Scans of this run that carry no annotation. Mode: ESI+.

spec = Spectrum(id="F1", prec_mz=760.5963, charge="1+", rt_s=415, mzs=[60.0824, 86.0983, 125.0018, 184.0760, 760.5931], intensities=[96, 383, 224, 999, 634])

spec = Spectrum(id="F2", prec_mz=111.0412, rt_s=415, mzs=[68.0512, 79.0007, 83.0623, 87.0059, 88.0061, 96.0113, 97.0114, 99.0154, 100.0134, 106.0166], intensities=[57, 53, 82, 433, 999, 48, 895, 99, 41, 57])

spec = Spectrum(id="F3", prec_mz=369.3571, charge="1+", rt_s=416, mzs=[55.0559, 57.0716, 67.0560, 69.0716, 71.0872, 81.0717, 83.0875, 93.0717, 95.0874, 105.0718, 107.0875, 109.1032, 119.0876, 121.1032, 123.1190, 133.1031, 135.1190, 147.1191, 149.1345, 161.1347, 175.1506, 369.3566], intensities=[65, 56, 97, 109, 60, 198, 81, 77, 210, 102, 85, 168, 90, 94, 63, 80, 126, 236, 70, 174, 72, 999])

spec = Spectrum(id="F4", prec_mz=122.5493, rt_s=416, mzs=[53.0401, 56.9664, 63.9651, 67.0559, 79.0197, 79.0559, 80.0510, 81.0716, 88.0250, 94.0670, 95.0510, 95.0873, 100.0261, 105.0355, 105.0719, 106.0748, 117.1596, 118.0370], intensities=[133, 402, 97, 315, 869, 293, 176, 845, 705, 123, 999, 224, 304, 174, 941, 152, 99, 333])

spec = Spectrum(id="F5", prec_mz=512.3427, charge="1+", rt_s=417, mzs=[60.0824, 71.0747, 86.0983, 104.1089, 125.0018, 184.0760, 512.3419], intensities=[121, 38, 397, 735, 201, 844, 999])

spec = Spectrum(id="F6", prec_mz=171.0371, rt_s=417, mzs=[55.0558, 72.0462, 78.9988, 83.0873, 89.0728, 89.9417, 97.0095, 120.0256, 130.0099, 130.9686, 148.0206, 148.9791, 171.0370], intensities=[107, 537, 137, 167, 685, 49, 800, 457, 347, 57, 999, 189, 86])

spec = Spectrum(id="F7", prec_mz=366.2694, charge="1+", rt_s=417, mzs=[60.0825, 67.0560, 79.0561, 81.0717, 85.0303, 93.0718, 95.0874, 107.0875, 121.1033, 366.2690], intensities=[142, 72, 42, 75, 949, 68, 62, 41, 48, 999])

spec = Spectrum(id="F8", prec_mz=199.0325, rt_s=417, mzs=[55.9360, 74.0982, 78.9988, 97.0095, 100.0776, 106.9939, 125.0045, 128.9528, 130.0097, 146.9634, 148.0205, 158.0052, 176.0160], intensities=[55, 203, 94, 229, 60, 372, 999, 87, 56, 83, 110, 415, 361])

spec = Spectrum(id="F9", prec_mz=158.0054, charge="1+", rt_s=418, mzs=[78.9989, 97.0095, 106.9939, 112.1141, 120.0255, 125.0046, 130.0101, 148.0207], intensities=[102, 442, 266, 60, 48, 999, 44, 132])

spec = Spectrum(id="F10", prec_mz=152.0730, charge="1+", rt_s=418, mzs=[88.0061, 97.0114, 100.0162, 110.0620, 111.0222, 111.0461, 115.9662, 152.0728], intensities=[296, 217, 35, 869, 205, 37, 62, 999])

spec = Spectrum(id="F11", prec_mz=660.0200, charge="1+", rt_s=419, mzs=[58.0668, 72.0826, 73.0904, 86.0983, 100.1140, 398.8418, 660.0195], intensities=[698, 128, 36, 178, 220, 30, 999])

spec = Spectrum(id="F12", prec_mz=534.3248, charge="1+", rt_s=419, mzs=[55.9360, 60.0825, 71.0748, 86.0983, 104.1090, 146.9840, 222.0374, 351.2554, 475.2498, 516.1156, 534.3246], intensities=[30, 31, 24, 132, 558, 177, 28, 90, 215, 117, 999])

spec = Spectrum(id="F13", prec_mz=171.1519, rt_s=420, mzs=[55.0559, 71.9310, 72.0462, 78.9989, 83.0874, 84.0462, 89.0728, 89.9417, 97.0095, 107.9526, 120.0256, 125.9632, 130.0100, 130.0521, 130.9682, 137.0379, 143.0416, 148.0207, 148.9793, 171.1517], intensities=[122, 38, 555, 121, 183, 34, 706, 77, 688, 67, 361, 60, 324, 32, 109, 80, 37, 770, 330, 999])

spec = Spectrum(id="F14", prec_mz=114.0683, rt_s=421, mzs=[58.0301, 68.0513, 69.0716, 70.0668, 71.0702, 72.0460, 72.0824, 72.9389, 79.0559, 83.0871, 86.0620, 86.0732, 90.9495, 91.0029, 96.0826, 100.0082, 104.0837, 114.0681], intensities=[6, 118, 15, 9, 7, 17, 7, 102, 14, 13, 25, 104, 34, 41, 11, 7, 28, 999])

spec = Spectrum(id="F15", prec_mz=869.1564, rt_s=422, mzs=[55.0559, 56.0511, 60.0461, 70.0669, 72.0826, 74.0618, 84.0463, 84.0827, 86.0983, 91.0562, 101.0729, 102.0569, 103.0562, 105.0676, 119.0514, 120.0828, 129.1044, 136.0778, 141.1043, 173.1311, 288.1599, 867.3599], intensities=[143, 176, 151, 788, 650, 141, 495, 929, 550, 201, 177, 159, 108, 82, 87, 999, 576, 516, 95, 87, 155, 91])

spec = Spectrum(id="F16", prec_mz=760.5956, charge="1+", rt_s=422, mzs=[60.0825, 86.0983, 125.0018, 184.0760, 760.5944], intensities=[79, 379, 217, 999, 574])

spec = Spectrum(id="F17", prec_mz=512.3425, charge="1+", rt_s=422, mzs=[60.0825, 71.0747, 86.0983, 104.1090, 125.0018, 184.0761, 512.3422], intensities=[130, 34, 398, 728, 179, 807, 999])

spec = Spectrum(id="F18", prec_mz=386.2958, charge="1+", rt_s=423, mzs=[60.0825, 67.0560, 81.0717, 85.0303, 95.0875, 109.1032, 144.1042, 386.2954], intensities=[119, 46, 48, 983, 75, 52, 41, 999])

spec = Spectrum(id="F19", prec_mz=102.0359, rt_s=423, mzs=[56.0511, 56.9665, 57.0352, 60.0461, 61.0413, 74.0618, 79.0197, 84.0463, 85.0303, 87.0697], intensities=[81, 96, 118, 122, 44, 74, 44, 91, 999, 90])

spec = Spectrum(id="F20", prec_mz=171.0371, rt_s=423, mzs=[55.0559, 72.0462, 78.9988, 83.0873, 84.0461, 89.0728, 89.9417, 97.0095, 102.0151, 107.9524, 120.0256, 125.9629, 130.0099, 130.0519, 130.9683, 148.0206, 148.9792, 171.0369], intensities=[126, 663, 142, 183, 50, 728, 43, 848, 45, 54, 437, 52, 405, 43, 73, 999, 197, 85])

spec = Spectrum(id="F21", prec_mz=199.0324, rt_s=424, mzs=[55.9361, 74.0982, 78.9989, 97.0096, 100.0777, 106.9939, 125.0046, 128.9528, 130.0099, 146.9636, 148.0207, 158.0053, 158.9639, 176.0161, 176.9743], intensities=[57, 202, 80, 247, 64, 379, 999, 82, 58, 97, 107, 411, 51, 364, 43])

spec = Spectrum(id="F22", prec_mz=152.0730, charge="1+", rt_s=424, mzs=[88.0061, 97.0115, 100.0161, 110.0620, 111.0222, 115.9661, 133.9767, 152.0729], intensities=[350, 294, 40, 916, 228, 65, 48, 999])

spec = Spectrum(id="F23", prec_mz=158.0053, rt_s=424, mzs=[78.9988, 97.0096, 106.9939, 112.1142, 120.0256, 125.0046, 130.0098, 148.0207], intensities=[117, 429, 244, 46, 48, 999, 50, 129])

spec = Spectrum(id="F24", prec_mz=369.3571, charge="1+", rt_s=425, mzs=[55.0559, 57.0715, 67.0560, 69.0717, 79.0559, 81.0717, 83.0873, 91.0560, 93.0716, 95.0874, 105.0718, 107.0874, 109.1030, 119.0874, 121.1033, 133.1032, 135.1188, 147.1190, 149.1350, 161.1349, 175.1502, 369.3567], intensities=[75, 87, 99, 115, 53, 208, 87, 58, 65, 196, 105, 93, 216, 92, 75, 113, 156, 258, 71, 173, 76, 999])

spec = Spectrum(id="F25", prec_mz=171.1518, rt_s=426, mzs=[55.0558, 72.0462, 78.9989, 83.0873, 84.0461, 89.0728, 89.9418, 97.0095, 107.9524, 120.0256, 125.9630, 130.0099, 130.0519, 130.9683, 148.0206, 148.9793, 171.1517], intensities=[121, 552, 154, 166, 46, 661, 93, 882, 73, 468, 102, 440, 47, 110, 999, 411, 967])

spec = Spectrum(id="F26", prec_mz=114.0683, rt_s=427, mzs=[58.0666, 68.0512, 69.0352, 69.0716, 70.0667, 72.0462, 72.0826, 72.9390, 79.0561, 83.0872, 86.0617, 86.0731, 86.0978, 87.0458, 90.9496, 91.0028, 96.0462, 97.0303, 104.0839, 108.9601, 114.0681], intensities=[14, 94, 8, 12, 10, 19, 9, 104, 10, 10, 22, 109, 8, 7, 41, 38, 14, 9, 29, 10, 999])

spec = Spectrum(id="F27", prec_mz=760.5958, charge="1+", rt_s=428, mzs=[60.0825, 86.0983, 125.0019, 184.0761, 760.5944], intensities=[80, 392, 240, 999, 595])

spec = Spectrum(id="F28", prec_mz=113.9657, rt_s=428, mzs=[55.0558, 58.0303, 68.0512, 69.0354, 69.0715, 70.0668, 72.0461, 72.0825, 72.9389, 81.9974, 83.0873, 86.0617, 86.0732, 86.0981, 90.9496, 91.0029, 96.0464, 96.0824, 99.0078, 100.0080, 104.0839, 113.9658], intensities=[65, 75, 713, 50, 67, 88, 165, 102, 999, 57, 93, 165, 789, 95, 506, 353, 90, 67, 58, 61, 158, 223])

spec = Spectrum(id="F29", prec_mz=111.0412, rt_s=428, mzs=[68.0512, 78.0006, 79.0007, 83.0621, 87.0059, 88.0061, 96.0111, 97.0114, 99.0151, 106.0167], intensities=[62, 49, 51, 71, 538, 999, 57, 858, 127, 70])

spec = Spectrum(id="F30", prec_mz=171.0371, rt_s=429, mzs=[55.0559, 72.0462, 78.9989, 83.0874, 89.0728, 97.0095, 120.0256, 125.9630, 130.0099, 130.9681, 148.0206, 148.9792, 171.0371], intensities=[116, 598, 155, 148, 698, 939, 473, 52, 400, 61, 999, 220, 91])

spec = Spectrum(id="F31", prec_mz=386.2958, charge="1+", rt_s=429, mzs=[55.0559, 60.0825, 67.0560, 69.0718, 81.0717, 83.0874, 85.0303, 95.0875, 97.1030, 109.1032, 123.1189, 144.1042, 165.1662, 183.1771, 386.2954], intensities=[69, 91, 140, 27, 144, 114, 122, 406, 40, 278, 54, 28, 74, 73, 999])

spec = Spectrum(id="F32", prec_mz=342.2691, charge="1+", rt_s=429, mzs=[60.0825, 85.0303, 342.2688], intensities=[113, 999, 667])

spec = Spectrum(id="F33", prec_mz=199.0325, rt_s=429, mzs=[55.9361, 74.0982, 78.9989, 97.0096, 100.0777, 106.9939, 125.0046, 128.9529, 130.0100, 146.9635, 148.0207, 158.0052, 158.9637, 176.0160], intensities=[42, 272, 94, 234, 75, 366, 999, 80, 44, 72, 105, 422, 42, 345])

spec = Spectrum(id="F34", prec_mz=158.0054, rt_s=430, mzs=[78.9988, 97.0095, 106.9939, 112.1139, 120.0256, 125.0046, 130.0099, 148.0206], intensities=[112, 429, 250, 43, 47, 999, 59, 142])

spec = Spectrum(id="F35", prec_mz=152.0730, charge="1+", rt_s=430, mzs=[79.0005, 88.0061, 97.0115, 100.0164, 110.0620, 111.0222, 115.9661, 133.9767, 152.0729], intensities=[49, 389, 306, 51, 940, 295, 93, 58, 999])

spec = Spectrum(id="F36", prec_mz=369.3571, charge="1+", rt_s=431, mzs=[55.0559, 57.0715, 67.0559, 69.0717, 81.0717, 83.0873, 91.0562, 93.0716, 95.0875, 105.0719, 107.0877, 109.1033, 119.0875, 121.1034, 123.1189, 133.1031, 135.1190, 147.1189, 149.1347, 161.1346, 175.1506, 369.3568], intensities=[44, 58, 82, 81, 171, 66, 56, 77, 189, 74, 78, 162, 63, 66, 56, 70, 127, 194, 61, 146, 54, 999])

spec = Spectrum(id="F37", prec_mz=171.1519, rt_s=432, mzs=[55.0559, 72.0462, 78.9988, 83.0874, 89.0728, 89.9417, 97.0095, 107.9524, 120.0256, 125.9631, 130.0100, 130.9686, 148.0206, 148.9792, 171.1516], intensities=[116, 533, 144, 160, 652, 85, 756, 91, 418, 90, 367, 117, 988, 400, 999])

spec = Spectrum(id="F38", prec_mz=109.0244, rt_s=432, mzs=[67.0560, 77.0028, 86.0082, 87.0059, 95.0136, 96.0113, 98.0153], intensities=[98, 69, 999, 489, 146, 66, 109])

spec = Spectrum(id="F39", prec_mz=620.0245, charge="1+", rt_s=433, mzs=[58.0668, 72.0825, 91.0560, 159.0465, 201.0940, 203.1093, 620.0239], intensities=[193, 463, 22, 20, 33, 32, 999])

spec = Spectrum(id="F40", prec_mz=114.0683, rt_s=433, mzs=[58.0667, 68.0512, 69.0716, 70.0668, 72.0460, 72.0825, 72.9389, 83.0874, 86.0617, 86.0731, 86.0982, 90.9494, 91.0030, 96.0826, 97.0307, 100.0079, 104.0838, 108.9604, 114.0681], intensities=[10, 115, 12, 12, 18, 7, 132, 13, 20, 117, 6, 58, 38, 15, 8, 15, 23, 14, 999])

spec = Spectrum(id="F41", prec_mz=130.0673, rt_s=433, mzs=[78.9989, 84.0462, 84.0826, 85.0088, 97.0095, 103.0561, 108.0247, 120.0256, 130.0671], intensities=[56, 249, 408, 37, 512, 30, 22, 209, 999])

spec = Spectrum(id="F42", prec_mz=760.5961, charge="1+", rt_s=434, mzs=[60.0825, 86.0983, 125.0018, 184.0761, 760.5939], intensities=[73, 370, 227, 999, 591])

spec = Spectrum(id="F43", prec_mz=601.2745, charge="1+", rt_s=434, mzs=[212.1333, 225.1055, 239.1213, 240.1285, 243.1161, 271.1479, 285.1274, 299.1432, 301.1590, 303.1381, 601.2741], intensities=[54, 73, 47, 40, 86, 115, 122, 999, 130, 175, 415])

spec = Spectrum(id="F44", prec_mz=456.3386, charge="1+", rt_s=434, mzs=[60.0825, 67.0559, 69.0715, 79.0559, 81.0717, 83.0874, 85.0303, 93.0718, 95.0873, 107.0873, 121.1032, 135.1188, 144.1041, 277.2190, 456.3383], intensities=[135, 62, 31, 31, 54, 39, 654, 44, 44, 29, 80, 61, 31, 53, 999])

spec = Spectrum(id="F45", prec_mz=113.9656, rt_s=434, mzs=[58.0668, 68.0513, 69.0352, 69.0716, 70.0670, 72.0461, 72.0824, 72.9389, 79.0561, 83.0872, 86.0618, 86.0731, 90.9495, 91.0030, 96.0827, 100.0078, 104.0837, 108.9601, 113.9656], intensities=[47, 713, 51, 82, 63, 99, 54, 999, 52, 76, 140, 734, 424, 317, 100, 59, 133, 104, 209])

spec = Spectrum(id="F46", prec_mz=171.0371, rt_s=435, mzs=[55.0559, 60.9881, 72.0462, 72.9388, 78.9989, 83.0874, 84.0462, 89.0728, 89.9416, 96.9539, 97.0095, 120.0256, 125.9628, 130.0099, 130.9683, 148.0206, 148.9791, 171.0364], intensities=[99, 42, 619, 41, 157, 190, 49, 673, 44, 43, 907, 459, 51, 410, 82, 999, 279, 101])

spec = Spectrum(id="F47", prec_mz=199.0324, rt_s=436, mzs=[74.0982, 78.9989, 97.0095, 100.0775, 106.9939, 125.0046, 128.9528, 130.0099, 146.9635, 148.0207, 158.0052, 158.9635, 176.0160], intensities=[202, 78, 234, 57, 354, 999, 79, 55, 91, 110, 465, 47, 387])

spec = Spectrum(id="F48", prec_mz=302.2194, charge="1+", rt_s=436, mzs=[55.0559, 67.0559, 69.0716, 81.0717, 83.0875, 91.0559, 93.0717, 95.0874, 97.1030, 105.0718, 107.0874, 109.1032, 119.0875, 121.1033, 123.1187, 133.1031, 165.1662, 189.1665, 207.1773, 225.1885, 285.1921, 302.2184], intensities=[222, 394, 291, 686, 249, 101, 142, 760, 146, 105, 177, 526, 167, 92, 203, 213, 999, 613, 535, 143, 994, 372])

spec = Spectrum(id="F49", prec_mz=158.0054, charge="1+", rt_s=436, mzs=[78.9988, 97.0095, 106.9939, 112.1141, 120.0256, 125.0046, 130.0099, 148.0206], intensities=[111, 422, 252, 42, 52, 999, 51, 140])

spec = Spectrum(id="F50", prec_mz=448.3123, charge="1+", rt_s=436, mzs=[81.0717, 93.0716, 95.0876, 105.0719, 107.0875, 109.1032, 119.0874, 121.1031, 145.1033, 147.1197, 149.1345, 159.1192, 161.1345, 199.1514, 201.1661, 213.1674, 235.0793, 309.2620, 337.2575, 355.2690, 430.3006, 448.3119], intensities=[61, 41, 57, 50, 44, 48, 39, 41, 261, 51, 72, 72, 35, 54, 44, 57, 44, 277, 63, 99, 58, 999])

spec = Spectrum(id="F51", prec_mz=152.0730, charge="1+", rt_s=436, mzs=[88.0061, 97.0115, 100.0164, 110.0620, 111.0222, 115.9661, 133.9768, 138.9821, 152.0729], intensities=[459, 366, 46, 902, 320, 101, 73, 37, 999])

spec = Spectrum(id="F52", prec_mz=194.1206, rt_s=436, mzs=[58.0668, 107.0511, 111.9703, 120.0828, 121.0906, 129.9809, 134.0987, 135.0461, 138.0680, 141.9726, 162.0937, 170.9749, 194.1205], intensities=[59, 20, 12, 277, 65, 12, 14, 181, 18, 27, 92, 23, 999])

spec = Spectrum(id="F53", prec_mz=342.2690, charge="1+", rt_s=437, mzs=[60.0825, 85.0303, 342.2688], intensities=[117, 999, 704])

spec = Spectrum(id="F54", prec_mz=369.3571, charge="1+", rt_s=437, mzs=[57.0715, 67.0559, 69.0717, 81.0717, 83.0873, 91.0559, 93.0718, 95.0875, 105.0718, 107.0877, 109.1032, 119.0876, 121.1034, 123.1190, 133.1032, 135.1190, 147.1190, 149.1347, 161.1348, 175.1507, 215.1823, 369.3567], intensities=[51, 87, 85, 185, 73, 46, 79, 171, 91, 78, 184, 72, 54, 67, 65, 124, 229, 62, 162, 65, 43, 999])

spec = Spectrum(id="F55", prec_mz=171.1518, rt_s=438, mzs=[55.0560, 72.0462, 72.9389, 78.9989, 83.0874, 84.0462, 89.0728, 89.9420, 97.0095, 107.9525, 120.0256, 125.9632, 130.0100, 130.0519, 130.9684, 143.0416, 148.0206, 148.9792, 171.1517], intensities=[110, 649, 48, 155, 144, 39, 668, 75, 873, 93, 398, 83, 371, 39, 142, 43, 891, 372, 999])

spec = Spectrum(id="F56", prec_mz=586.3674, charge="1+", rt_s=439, mzs=[67.0559, 81.0717, 93.0718, 95.0874, 107.0874, 109.1032, 119.0874, 121.1031, 133.1031, 135.1188, 141.0202, 147.1190, 149.1346, 161.1347, 201.1666, 215.1825, 357.2836, 375.2942, 533.3187, 551.3289, 569.3408, 586.3671], intensities=[72, 166, 85, 175, 139, 116, 95, 126, 95, 179, 141, 141, 94, 116, 109, 98, 999, 318, 419, 195, 213, 223])

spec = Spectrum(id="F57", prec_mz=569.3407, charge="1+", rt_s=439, mzs=[81.0718, 93.0719, 95.0875, 105.0717, 107.0876, 109.1033, 119.0877, 121.1035, 133.1034, 135.1192, 141.0201, 147.1192, 161.1347, 163.1502, 175.1496, 201.1675, 215.1832, 339.2738, 357.2840, 375.2946, 515.3077, 533.3182], intensities=[139, 68, 91, 58, 106, 103, 69, 79, 70, 104, 118, 90, 103, 57, 56, 79, 64, 72, 999, 201, 67, 328])

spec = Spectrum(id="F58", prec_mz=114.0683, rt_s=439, mzs=[58.0668, 68.0513, 69.0715, 70.0669, 72.0461, 72.0824, 72.9389, 83.0874, 86.0620, 86.0732, 90.9496, 91.0029, 94.9701, 96.0828, 100.0078, 104.0835, 108.9603, 114.0682], intensities=[10, 102, 12, 16, 28, 10, 188, 14, 22, 117, 72, 57, 8, 13, 22, 31, 15, 999])

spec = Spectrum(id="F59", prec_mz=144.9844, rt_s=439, mzs=[57.0351, 62.9308, 71.0508, 81.0352, 99.0460, 103.9577, 121.9682, 122.0212, 127.0410, 144.9845], intensities=[42, 263, 219, 51, 791, 51, 999, 69, 227, 169])

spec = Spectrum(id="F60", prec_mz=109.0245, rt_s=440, mzs=[67.0559, 74.9995, 77.0029, 86.0083, 87.0059, 95.0136, 96.0112, 98.0154, 109.0242], intensities=[51, 43, 74, 999, 492, 134, 56, 118, 58])

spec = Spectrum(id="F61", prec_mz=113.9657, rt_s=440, mzs=[55.0560, 58.0667, 68.0513, 69.0716, 70.0669, 72.0460, 72.0824, 72.9389, 79.0561, 81.9974, 83.0871, 86.0618, 86.0731, 90.9496, 91.0028, 96.0463, 96.0826, 97.0667, 100.0079, 104.0837, 108.9607, 113.9657], intensities=[46, 49, 705, 104, 44, 109, 79, 999, 72, 44, 65, 135, 680, 472, 333, 53, 74, 54, 142, 180, 107, 251])

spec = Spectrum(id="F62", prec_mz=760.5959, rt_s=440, mzs=[60.0825, 70.0669, 84.0463, 84.0826, 86.0983, 120.0828, 125.0018, 184.0760, 760.5939], intensities=[85, 105, 41, 91, 438, 41, 240, 999, 573])

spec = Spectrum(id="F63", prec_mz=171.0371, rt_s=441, mzs=[55.0559, 72.0462, 72.9388, 78.9988, 83.0874, 84.0462, 89.0728, 89.9418, 97.0095, 107.9524, 120.0256, 125.9630, 128.9529, 130.0099, 130.0519, 130.9686, 143.0415, 146.9636, 148.0206, 148.9792, 171.0368], intensities=[116, 593, 52, 148, 194, 55, 724, 61, 864, 46, 474, 52, 49, 424, 40, 73, 49, 40, 999, 228, 80])

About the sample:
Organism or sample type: Homo sapiens
Study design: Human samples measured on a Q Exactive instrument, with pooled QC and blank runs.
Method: Q Exactive
Data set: data grenoble-08-06-2020-blabla
Repository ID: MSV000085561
